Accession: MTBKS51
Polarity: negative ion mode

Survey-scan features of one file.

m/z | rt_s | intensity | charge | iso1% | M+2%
486.338 | 945 | 1.4e1 | - | - | -
172.871 | 946 | 8.9e0 | - | - | -
925.224 | 946 | 2.7e1 | - | - | -
585.363 | 946 | 1.0e1 | - | - | -
201.853 | 947 | 2.7e1 | - | - | -
403.156 | 947 | 2.1e1 | - | - | -
198.857 | 947 | 1.9e1 | - | - | -
310.742 | 947 | 1.3e1 | - | - | -
374.720 | 947 | 1.3e1 | - | - | -
236.818 | 947 | 1.2e1 | - | - | -
306.751 | 947 | 1.2e1 | - | - | -
123.902 | 947 | 1.0e1 | - | - | -
471.334 | 947 | 9.9e0 | - | - | -
683.475 | 948 | 2.5e1 | - | - | -
102.938 | 948 | 1.9e1 | - | - | -
197.855 | 948 | 1.8e1 | - | - | -
441.251 | 948 | 1.2e1 | - | - | -
263.168 | 949 | 2.0e1 | - | - | -
114.933 | 949 | 3.2e1 | - | - | -
145.925 | 949 | 1.5e1 | - | - | -
184.863 | 950 | 2.5e1 | - | - | -
118.900 | 950 | 9.2e0 | - | - | -
925.233 | 950 | 2.4e1 | - | - | -
208.825 | 950 | 2.1e1 | - | - | -
118.929 | 950 | 1.7e1 | - | - | -
198.860 | 951 | 1.4e1 | - | - | -
637.138 | 951 | 1.2e1 | - | - | -
202.861 | 951 | 1.2e1 | - | - | -
267.782 | 951 | 1.0e1 | - | - | -
126.934 | 951 | 7.3e0 | - | - | -
290.795 | 951 | 7.1e0 | - | - | -
465.323 | 951 | 1.7e1 | - | - | -
494.101 | 951 | 1.2e1 | - | - | -
174.868 | 952 | 1.9e1 | - | - | -
102.935 | 952 | 1.9e1 | - | - | -
299.782 | 952 | 1.4e1 | - | - | -
505.178 | 952 | 1.0e1 | - | - | -
406.271 | 953 | 3.2e1 | - | - | -
1001.263 | 953 | 1.7e1 | - | - | -
210.820 | 953 | 1.2e1 | - | - | -
